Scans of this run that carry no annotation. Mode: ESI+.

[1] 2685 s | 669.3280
mz=277.2693; h=9 | mz=295.2645; h=90 | mz=339.9909; h=27 | mz=652.2543; h=100

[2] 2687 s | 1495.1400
mz=734.6091; h=94 | mz=735.6183; h=84 | mz=748.6390; h=13 | mz=749.6359; h=12 | mz=760.6060; h=96 | mz=761.6199; h=100 | mz=762.4821; h=7 | mz=774.6293; h=14 | mz=775.6158; h=18 | mz=1436.1165; h=10

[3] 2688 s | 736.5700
mz=184.0049; h=100 | mz=184.9972; h=30 | mz=186.0095; h=13

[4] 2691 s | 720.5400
mz=184.0145; h=23 | mz=577.5912; h=10 | mz=578.6203; h=15 | mz=579.5400; h=100 | mz=580.2164; h=5

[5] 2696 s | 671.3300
mz=277.2858; h=5 | mz=295.2377; h=49 | mz=296.2603; h=17 | mz=297.2658; h=21 | mz=339.9890; h=7 | mz=341.0589; h=8 | mz=342.0476; h=20 | mz=653.1132; h=6 | mz=654.2739; h=100

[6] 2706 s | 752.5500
mz=364.2332; h=11 | mz=365.2368; h=14 | mz=366.2367; h=8 | mz=390.2593; h=26 | mz=391.2576; h=10 | mz=392.2759; h=17 | mz=393.2870; h=16 | mz=394.2893; h=10 | mz=611.5471; h=100 | mz=734.5457; h=15

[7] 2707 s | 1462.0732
mz=703.7095; h=55 | mz=719.7214; h=6 | mz=744.6233; h=7 | mz=745.6802; h=13 | mz=758.6905; h=11 | mz=760.6530; h=74 | mz=771.7081; h=5 | mz=774.7717; h=9 | mz=884.4534; h=5 | mz=943.7495; h=100

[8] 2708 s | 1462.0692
mz=577.4932; h=43 | mz=603.5957; h=60 | mz=692.6054; h=27 | mz=718.6926; h=70 | mz=732.6703; h=69 | mz=744.6472; h=100 | mz=756.7609; h=29 | mz=770.6926; h=53 | mz=884.5492; h=45 | mz=885.5576; h=58

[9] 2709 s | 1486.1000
mz=716.6365; h=31 | mz=718.7026; h=84 | mz=719.6074; h=16 | mz=736.7351; h=17 | mz=742.6306; h=21 | mz=744.6971; h=30 | mz=768.6736; h=100 | mz=770.7657; h=34 | mz=794.7340; h=40 | mz=796.8184; h=20

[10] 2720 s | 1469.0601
mz=707.5121; h=16 | mz=708.5779; h=10 | mz=733.6274; h=6 | mz=734.5762; h=100 | mz=735.5770; h=83 | mz=736.6680; h=5 | mz=748.6241; h=19 | mz=749.5961; h=12 | mz=761.6304; h=27 | mz=762.6282; h=10

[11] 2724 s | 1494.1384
mz=733.7814; h=10 | mz=734.5969; h=94 | mz=748.6428; h=13 | mz=760.6045; h=100 | mz=761.6095; h=12 | mz=762.6202; h=4 | mz=774.6136; h=16 | mz=917.7455; h=4 | mz=943.7662; h=5 | mz=1435.1383; h=8

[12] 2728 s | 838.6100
mz=184.0158; h=100 | mz=185.0079; h=23 | mz=186.0738; h=5 | mz=653.5986; h=77

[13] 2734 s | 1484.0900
mz=718.6371; h=38 | mz=734.7269; h=100 | mz=735.8580; h=35 | mz=736.6317; h=30 | mz=748.7483; h=25 | mz=749.6240; h=83 | mz=762.6938; h=30 | mz=766.7533; h=44 | mz=794.6626; h=57 | mz=847.4209; h=24

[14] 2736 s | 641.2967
mz=267.2161; h=71 | mz=339.9482; h=22 | mz=473.3937; h=6 | mz=529.4078; h=13 | mz=567.4259; h=5 | mz=584.5342; h=5 | mz=585.4365; h=50 | mz=622.4635; h=5 | mz=623.6835; h=57 | mz=624.3300; h=100

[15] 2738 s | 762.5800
mz=184.0158; h=100 | mz=184.9994; h=29 | mz=186.0111; h=11 | mz=378.2523; h=4

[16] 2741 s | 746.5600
mz=184.0133; h=21 | mz=603.5665; h=9 | mz=604.6033; h=13 | mz=605.5527; h=100 | mz=606.3273; h=5 | mz=703.4724; h=3

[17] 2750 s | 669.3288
mz=277.2555; h=7 | mz=295.2580; h=92 | mz=339.9631; h=28 | mz=613.4194; h=5 | mz=650.8381; h=3 | mz=652.2659; h=100

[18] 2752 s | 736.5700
mz=184.0148; h=100 | mz=185.0110; h=31 | mz=186.0178; h=13 | mz=378.2657; h=4

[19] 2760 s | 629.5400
mz=203.1181; h=4 | mz=204.1238; h=3 | mz=269.2006; h=4 | mz=270.1899; h=5 | mz=271.2097; h=4 | mz=341.2834; h=65 | mz=342.2871; h=100 | mz=343.2788; h=54 | mz=345.2328; h=4

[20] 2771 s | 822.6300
mz=184.0129; h=100 | mz=185.0034; h=9 | mz=639.5850; h=4 | mz=681.6112; h=17 | mz=763.5536; h=10

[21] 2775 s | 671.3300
mz=295.2624; h=36 | mz=296.3518; h=11 | mz=297.2757; h=27 | mz=340.1061; h=9 | mz=340.9501; h=6 | mz=341.9719; h=12 | mz=614.5377; h=7 | mz=615.5568; h=15 | mz=653.5850; h=25 | mz=654.3408; h=100

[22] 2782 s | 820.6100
mz=184.0219; h=100 | mz=185.0025; h=11 | mz=550.2835; h=3 | mz=551.3696; h=6 | mz=554.4017; h=4 | mz=679.5917; h=38

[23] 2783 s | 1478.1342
mz=718.6019; h=95 | mz=732.5986; h=13 | mz=734.7104; h=29 | mz=744.6287; h=27 | mz=758.6963; h=5 | mz=760.6127; h=100 | mz=774.6613; h=16 | mz=901.6239; h=5 | mz=943.7761; h=8 | mz=1419.1479; h=9

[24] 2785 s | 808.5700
mz=184.0512; h=100 | mz=625.5521; h=14 | mz=629.5969; h=3 | mz=653.6028; h=12 | mz=748.6856; h=3 | mz=749.5690; h=72

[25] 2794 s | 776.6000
mz=184.0461; h=100 | mz=185.0207; h=27 | mz=186.0085; h=9 | mz=385.2590; h=4 | mz=387.2845; h=13 | mz=390.2939; h=34 | mz=392.2922; h=14 | mz=418.3185; h=3 | mz=635.5756; h=3 | mz=758.6569; h=9

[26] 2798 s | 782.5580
mz=184.0074; h=47 | mz=599.5131; h=12 | mz=627.5454; h=100 | mz=628.2057; h=5 | mz=641.5724; h=7 | mz=723.5267; h=75

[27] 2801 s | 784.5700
mz=184.0183; h=100 | mz=184.9775; h=5 | mz=600.5275; h=6 | mz=628.5670; h=6 | mz=629.5632; h=26 | mz=724.5346; h=33 | mz=725.5394; h=18

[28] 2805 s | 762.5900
mz=184.0361; h=100 | mz=185.0295; h=30 | mz=186.0352; h=12 | mz=378.2735; h=3

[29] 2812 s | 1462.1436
mz=718.6377; h=91 | mz=732.6542; h=13 | mz=744.6591; h=100 | mz=758.6709; h=14 | mz=901.7245; h=7 | mz=927.7098; h=8 | mz=1403.2079; h=6

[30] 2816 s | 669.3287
mz=277.1786; h=7 | mz=295.2530; h=79 | mz=339.9744; h=24 | mz=613.5332; h=12 | mz=652.2613; h=100

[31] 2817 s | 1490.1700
mz=744.6420; h=83 | mz=745.6510; h=57 | mz=746.6506; h=100 | mz=758.6855; h=12 | mz=759.7270; h=9 | mz=760.6619; h=14 | mz=771.6725; h=6 | mz=772.7227; h=7 | mz=927.7596; h=8 | mz=1431.2004; h=8

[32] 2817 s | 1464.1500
mz=718.5986; h=66 | mz=719.5984; h=46 | mz=720.5941; h=32 | mz=732.5947; h=13 | mz=733.6708; h=7 | mz=744.5875; h=29 | mz=745.6182; h=50 | mz=746.6401; h=100 | mz=760.6727; h=16 | mz=1405.1349; h=8

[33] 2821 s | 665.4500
mz=552.3911; h=6 | mz=553.3574; h=12 | mz=608.5081; h=25 | mz=609.4042; h=100 | mz=610.1966; h=4

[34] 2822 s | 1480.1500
mz=718.6079; h=51 | mz=719.6053; h=81 | mz=720.6078; h=71 | mz=734.6755; h=46 | mz=735.5934; h=28 | mz=745.6357; h=25 | mz=746.6307; h=58 | mz=760.7494; h=74 | mz=761.6287; h=100 | mz=762.6157; h=62

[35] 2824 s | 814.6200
mz=184.0349; h=100 | mz=185.0272; h=22 | mz=186.0363; h=5 | mz=629.6021; h=11 | mz=755.5566; h=4

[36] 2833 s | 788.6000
mz=183.9898; h=100 | mz=185.0021; h=22 | mz=186.0119; h=6 | mz=603.5331; h=12

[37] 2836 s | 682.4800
mz=264.2449; h=53 | mz=266.2674; h=14 | mz=502.5315; h=100 | mz=520.5953; h=30 | mz=536.6077; h=37 | mz=558.5509; h=43 | mz=626.4865; h=16 | mz=664.6242; h=18 | mz=665.5876; h=34 | mz=673.8416; h=18

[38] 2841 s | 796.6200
mz=184.0167; h=100 | mz=184.9958; h=8 | mz=655.5745; h=15 | mz=736.6323; h=3 | mz=737.5344; h=13

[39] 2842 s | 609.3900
mz=281.0208; h=3 | mz=355.0728; h=67 | mz=371.0906; h=4 | mz=496.3092; h=4 | mz=497.2930; h=8 | mz=552.3896; h=25 | mz=553.3387; h=100 | mz=554.0566; h=4

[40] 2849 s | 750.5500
mz=184.0364; h=15 | mz=185.1443; h=7 | mz=359.2528; h=12 | mz=361.2881; h=20 | mz=364.2554; h=100 | mz=387.2786; h=46 | mz=390.2808; h=75 | mz=392.2834; h=51 | mz=609.5739; h=13 | mz=732.5881; h=34

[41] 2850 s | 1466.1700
mz=718.5907; h=17 | mz=719.5791; h=18 | mz=720.6078; h=87 | mz=721.6508; h=10 | mz=734.6803; h=18 | mz=746.6343; h=100 | mz=747.6357; h=36 | mz=748.6174; h=23 | mz=760.6626; h=14 | mz=1407.0837; h=11

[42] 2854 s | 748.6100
mz=184.0268; h=100 | mz=185.0255; h=28 | mz=186.0272; h=11 | mz=364.2666; h=9 | mz=385.2813; h=3

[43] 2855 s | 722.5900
mz=184.0719; h=100 | mz=185.0755; h=28 | mz=186.0762; h=12

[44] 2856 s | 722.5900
mz=184.0146; h=100 | mz=185.0066; h=31 | mz=186.0041; h=13 | mz=364.2223; h=9 | mz=607.3984; h=3 | mz=663.4878; h=57

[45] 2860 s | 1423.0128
mz=703.7837; h=41 | mz=704.4535; h=13 | mz=705.6962; h=45 | mz=718.6929; h=100 | mz=719.7824; h=27 | mz=720.6663; h=53 | mz=886.7729; h=17 | mz=901.6873; h=75 | mz=903.7473; h=53 | mz=1405.2733; h=13

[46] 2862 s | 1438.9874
mz=718.6054; h=64 | mz=719.6897; h=64 | mz=720.6229; h=100 | mz=721.6122; h=100 | mz=732.7408; h=11 | mz=733.6272; h=13 | mz=734.6923; h=8 | mz=735.6743; h=12 | mz=747.6089; h=11 | mz=902.6425; h=9

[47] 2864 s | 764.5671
mz=184.0383; h=46 | mz=185.0722; h=14 | mz=186.0628; h=10 | mz=378.2664; h=100 | mz=387.2891; h=47 | mz=392.2850; h=22 | mz=404.3277; h=16 | mz=623.5304; h=48 | mz=663.4175; h=12 | mz=746.5937; h=30

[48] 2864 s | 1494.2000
mz=720.6091; h=14 | mz=734.6011; h=8 | mz=746.6242; h=59 | mz=747.6264; h=100 | mz=748.6285; h=65 | mz=760.6195; h=20 | mz=761.6339; h=17 | mz=762.6221; h=12 | mz=774.6812; h=11 | mz=1435.2189; h=9

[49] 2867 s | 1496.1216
mz=721.6852; h=21 | mz=735.6820; h=19 | mz=746.7225; h=23 | mz=747.6451; h=74 | mz=748.6195; h=100 | mz=749.7015; h=72 | mz=750.6127; h=24 | mz=761.6926; h=26 | mz=762.6459; h=24 | mz=775.6263; h=21

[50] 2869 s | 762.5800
mz=184.0116; h=100 | mz=185.0139; h=29 | mz=186.0118; h=12

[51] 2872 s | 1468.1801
mz=720.6066; h=66 | mz=721.6327; h=89 | mz=722.6430; h=48 | mz=734.7041; h=14 | mz=735.6345; h=15 | mz=746.6498; h=54 | mz=747.6490; h=100 | mz=748.6494; h=66 | mz=761.6738; h=22 | mz=1409.1858; h=10

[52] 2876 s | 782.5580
mz=184.0487; h=94 | mz=599.5613; h=17 | mz=627.5726; h=75 | mz=641.6050; h=47 | mz=723.5459; h=100

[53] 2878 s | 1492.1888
mz=720.6019; h=7 | mz=745.8224; h=4 | mz=746.6418; h=100 | mz=747.6253; h=5 | mz=760.6525; h=16 | mz=772.6833; h=11 | mz=929.6964; h=9 | mz=1433.2340; h=5

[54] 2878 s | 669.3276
mz=277.2174; h=9 | mz=295.2396; h=81 | mz=339.9688; h=28 | mz=613.4994; h=16 | mz=652.2620; h=100

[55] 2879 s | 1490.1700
mz=718.6652; h=9 | mz=720.7142; h=13 | mz=744.6115; h=63 | mz=746.6406; h=100 | mz=758.6519; h=13 | mz=760.7040; h=12 | mz=770.6162; h=9 | mz=772.6431; h=16 | mz=927.7053; h=9 | mz=1431.1581; h=7

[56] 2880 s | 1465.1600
mz=718.6178; h=51 | mz=719.6212; h=54 | mz=720.6167; h=46 | mz=721.5850; h=42 | mz=733.6251; h=13 | mz=744.6113; h=29 | mz=745.6553; h=39 | mz=746.6471; h=90 | mz=747.6423; h=100 | mz=761.6784; h=14

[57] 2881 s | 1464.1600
mz=718.6046; h=60 | mz=720.6357; h=49 | mz=732.6205; h=13 | mz=734.6690; h=7 | mz=744.6371; h=34 | mz=746.6333; h=100 | mz=758.6571; h=6 | mz=760.6543; h=11 | mz=901.6923; h=7 | mz=1405.1691; h=8

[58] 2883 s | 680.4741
mz=324.3321; h=13 | mz=383.4193; h=12 | mz=507.5269; h=13 | mz=568.2352; h=31 | mz=623.3769; h=30 | mz=624.4703; h=100 | mz=625.4941; h=11 | mz=648.7388; h=13 | mz=662.4523; h=72 | mz=663.5306; h=69

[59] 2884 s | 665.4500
mz=552.3828; h=5 | mz=553.3823; h=13 | mz=608.4943; h=22 | mz=609.4216; h=100 | mz=610.1154; h=4

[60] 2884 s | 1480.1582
mz=719.7272; h=5 | mz=720.6119; h=100 | mz=734.6149; h=32 | mz=746.7022; h=28 | mz=760.5782; h=73 | mz=761.4655; h=7 | mz=774.6975; h=12 | mz=917.7491; h=5 | mz=943.7570; h=8 | mz=1421.2502; h=6

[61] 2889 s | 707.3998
mz=184.0172; h=85 | mz=184.9978; h=10 | mz=321.9748; h=30 | mz=333.3083; h=27 | mz=351.3232; h=100 | mz=566.5379; h=5 | mz=688.8542; h=4 | mz=690.2847; h=69

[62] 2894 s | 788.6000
mz=183.9868; h=100 | mz=184.9807; h=18 | mz=185.9954; h=5 | mz=603.5259; h=32

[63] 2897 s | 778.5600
mz=364.2463; h=34 | mz=386.2770; h=34 | mz=387.2757; h=30 | mz=389.3047; h=28 | mz=390.2874; h=73 | mz=392.2766; h=84 | mz=393.2784; h=100 | mz=394.2951; h=52 | mz=637.5922; h=65 | mz=760.5856; h=49

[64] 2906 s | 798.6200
mz=184.0120; h=100 | mz=185.0003; h=18 | mz=185.9857; h=5 | mz=657.5707; h=6 | mz=739.5562; h=3 | mz=755.5264; h=19

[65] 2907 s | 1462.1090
mz=716.6168; h=17 | mz=718.6176; h=69 | mz=720.6034; h=17 | mz=732.6487; h=18 | mz=742.6160; h=12 | mz=744.5782; h=100 | mz=746.6205; h=36 | mz=758.6809; h=12 | mz=901.7072; h=9 | mz=1403.0889; h=6

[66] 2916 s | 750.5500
mz=184.0031; h=33 | mz=185.0043; h=13 | mz=359.2355; h=14 | mz=361.2590; h=17 | mz=364.2370; h=100 | mz=387.2792; h=46 | mz=390.2535; h=66 | mz=392.2793; h=50 | mz=707.5106; h=27 | mz=732.5408; h=36

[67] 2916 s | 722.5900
mz=184.0720; h=100 | mz=185.0756; h=26 | mz=186.0764; h=12

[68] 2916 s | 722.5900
mz=184.0136; h=100 | mz=185.0150; h=31 | mz=186.0337; h=12 | mz=364.2720; h=5 | mz=663.4988; h=11

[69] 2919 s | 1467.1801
mz=720.6269; h=85 | mz=721.6091; h=80 | mz=734.6362; h=13 | mz=735.6234; h=16 | mz=746.6227; h=87 | mz=747.6329; h=100 | mz=760.6293; h=15 | mz=761.6323; h=20 | mz=904.6787; h=9 | mz=1408.1552; h=13

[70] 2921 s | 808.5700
mz=184.0466; h=100 | mz=625.5826; h=8 | mz=653.6396; h=6 | mz=667.6153; h=55 | mz=749.5675; h=38

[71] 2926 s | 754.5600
mz=361.2798; h=14 | mz=362.2825; h=26 | mz=363.2732; h=16 | mz=365.2709; h=4 | mz=390.3258; h=4 | mz=392.3177; h=65 | mz=393.3077; h=100 | mz=394.2827; h=56 | mz=613.5859; h=42 | mz=736.5979; h=30

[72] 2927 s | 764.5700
mz=184.0141; h=47 | mz=185.0323; h=13 | mz=186.0016; h=11 | mz=359.2484; h=8 | mz=378.2570; h=100 | mz=387.2801; h=35 | mz=404.2558; h=8 | mz=406.2817; h=31 | mz=623.5475; h=53 | mz=746.5549; h=22

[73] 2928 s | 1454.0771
mz=706.6273; h=8 | mz=720.5914; h=100 | mz=721.6462; h=17 | mz=722.6989; h=11 | mz=733.5797; h=13 | mz=734.6501; h=80 | mz=747.6880; h=12 | mz=748.6808; h=22 | mz=917.7063; h=9 | mz=1395.2699; h=8

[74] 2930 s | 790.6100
mz=184.0273; h=81 | mz=185.0100; h=16 | mz=186.0285; h=7 | mz=406.3000; h=9 | mz=605.5939; h=100 | mz=635.6448; h=4 | mz=649.5331; h=22 | mz=747.4988; h=8

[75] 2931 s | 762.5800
mz=184.0165; h=100 | mz=184.9950; h=27 | mz=186.0109; h=11 | mz=378.3294; h=4 | mz=577.5095; h=5

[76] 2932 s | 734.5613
mz=184.0372; h=100 | mz=294.2709; h=16 | mz=593.6355; h=6

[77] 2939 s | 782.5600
mz=184.0244; h=61 | mz=599.5186; h=9 | mz=627.5523; h=16 | mz=641.5385; h=100 | mz=723.5050; h=49

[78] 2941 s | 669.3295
mz=277.2503; h=8 | mz=295.2476; h=79 | mz=340.0046; h=27 | mz=557.4740; h=4 | mz=613.4825; h=52 | mz=650.7375; h=4 | mz=652.2676; h=100

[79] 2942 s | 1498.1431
mz=716.6928; h=47 | mz=733.9150; h=41 | mz=734.7435; h=46 | mz=736.8944; h=65 | mz=764.6320; h=60 | mz=780.6801; h=57 | mz=792.8201; h=100 | mz=794.9436; h=35 | mz=997.0814; h=46 | mz=1352.0236; h=76

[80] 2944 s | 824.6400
mz=184.0363; h=100 | mz=185.0117; h=21 | mz=186.0179; h=6 | mz=807.3248; h=10

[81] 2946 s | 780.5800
mz=387.2513; h=22 | mz=388.2641; h=42 | mz=389.2613; h=29 | mz=392.2636; h=68 | mz=393.2567; h=100 | mz=394.2575; h=52 | mz=419.2910; h=18 | mz=611.5351; h=13 | mz=639.5625; h=68 | mz=762.5860; h=34

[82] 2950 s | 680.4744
mz=184.0649; h=8 | mz=185.1087; h=5 | mz=324.3486; h=5 | mz=539.5918; h=21 | mz=567.3828; h=5 | mz=568.3470; h=11 | mz=623.7840; h=17 | mz=624.5554; h=100 | mz=662.5169; h=26 | mz=663.4467; h=32

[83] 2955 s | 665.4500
mz=552.3995; h=6 | mz=553.3849; h=13 | mz=608.4935; h=22 | mz=609.4294; h=100 | mz=610.1564; h=5

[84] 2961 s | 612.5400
mz=269.1573; h=12 | mz=307.2675; h=56 | mz=308.2536; h=59 | mz=355.0322; h=54 | mz=356.0418; h=43 | mz=357.0353; h=100 | mz=358.0520; h=20 | mz=520.5253; h=16 | mz=594.6611; h=54 | mz=595.6513; h=13

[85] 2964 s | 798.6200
mz=184.0180; h=100 | mz=185.0012; h=19 | mz=186.0214; h=5 | mz=657.5972; h=17 | mz=755.5112; h=4

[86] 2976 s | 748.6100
mz=184.0073; h=100 | mz=185.0027; h=23 | mz=185.9881; h=10 | mz=364.2106; h=35 | mz=385.2375; h=14 | mz=607.6092; h=3 | mz=730.5427; h=7

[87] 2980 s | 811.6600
mz=184.0473; h=94 | mz=185.1093; h=4 | mz=627.5657; h=10 | mz=628.6176; h=17 | mz=751.5865; h=61 | mz=752.5928; h=100 | mz=753.6194; h=5 | mz=793.7106; h=16

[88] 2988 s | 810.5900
mz=184.0191; h=21 | mz=627.5723; h=17 | mz=751.5651; h=100 | mz=752.5391; h=4

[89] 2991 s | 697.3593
mz=305.2989; h=17 | mz=323.2987; h=100 | mz=339.9762; h=23 | mz=678.9198; h=4 | mz=680.2777; h=87

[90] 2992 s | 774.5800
mz=184.0210; h=100 | mz=185.0161; h=10 | mz=186.0152; h=4 | mz=390.2688; h=9 | mz=633.5923; h=10 | mz=731.5359; h=34

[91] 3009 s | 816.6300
mz=184.0154; h=100 | mz=184.9793; h=22 | mz=186.0006; h=5 | mz=432.3288; h=10 | mz=631.5516; h=15 | mz=675.5476; h=3 | mz=757.5647; h=8 | mz=773.4898; h=4

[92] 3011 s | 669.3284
mz=277.2804; h=9 | mz=295.2217; h=75 | mz=339.8230; h=36 | mz=387.2515; h=5 | mz=473.2228; h=6 | mz=529.3290; h=5 | mz=612.5276; h=7 | mz=613.4379; h=42 | mz=651.4191; h=46 | mz=652.2757; h=100

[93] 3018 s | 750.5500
mz=359.2585; h=12 | mz=361.2698; h=18 | mz=364.2538; h=100 | mz=365.2352; h=6 | mz=387.2852; h=45 | mz=390.2734; h=71 | mz=392.2843; h=51 | mz=609.5697; h=20 | mz=707.5657; h=30 | mz=732.5610; h=33

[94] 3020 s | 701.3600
mz=184.0902; h=13 | mz=307.2786; h=10 | mz=323.2885; h=22 | mz=324.2828; h=35 | mz=325.3102; h=57 | mz=342.0028; h=15 | mz=364.2743; h=16 | mz=365.2628; h=13 | mz=683.7026; h=28 | mz=684.3683; h=100

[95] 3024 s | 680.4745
mz=184.0469; h=8 | mz=311.2505; h=66 | mz=323.3289; h=15 | mz=369.3339; h=12 | mz=370.3424; h=8 | mz=568.3615; h=12 | mz=623.5099; h=13 | mz=624.4074; h=100 | mz=662.4970; h=40 | mz=663.4918; h=21

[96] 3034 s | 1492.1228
mz=605.7251; h=13 | mz=732.5908; h=47 | mz=746.6453; h=100 | mz=748.7357; h=11 | mz=758.7292; h=10 | mz=760.6425; h=60 | mz=772.6360; h=10 | mz=774.6952; h=10 | mz=788.7579; h=16 | mz=972.8406; h=11

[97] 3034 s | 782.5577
mz=184.0092; h=78 | mz=599.5466; h=10 | mz=613.5866; h=3 | mz=627.5745; h=18 | mz=639.6215; h=7 | mz=640.6308; h=16 | mz=641.5953; h=100 | mz=642.3409; h=4 | mz=722.5328; h=3 | mz=723.5181; h=67

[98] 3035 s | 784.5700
mz=184.0019; h=100 | mz=184.9216; h=5 | mz=601.5547; h=7 | mz=629.5780; h=8 | mz=643.6209; h=29 | mz=724.5530; h=13 | mz=725.5369; h=47 | mz=741.5334; h=3

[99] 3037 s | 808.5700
mz=184.0096; h=100 | mz=625.6186; h=7 | mz=639.6522; h=5 | mz=667.5878; h=11 | mz=748.6038; h=4 | mz=749.5508; h=36

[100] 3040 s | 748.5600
mz=184.0491; h=15 | mz=185.0220; h=3 | mz=364.2633; h=6 | mz=605.6151; h=9 | mz=606.6362; h=13 | mz=607.6014; h=100

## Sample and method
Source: Homo sapiens
MS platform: LTQ Orbitrap Velos
Preparation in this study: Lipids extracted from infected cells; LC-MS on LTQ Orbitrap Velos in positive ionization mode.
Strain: 2B4
Material: cells
Dose: MOI 5
Treatment: icSARS-CoV delta ORF6 mutant infection
Method: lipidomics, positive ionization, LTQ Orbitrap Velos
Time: 24 h post-infection
Study: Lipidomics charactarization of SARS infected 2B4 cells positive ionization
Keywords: proteomics
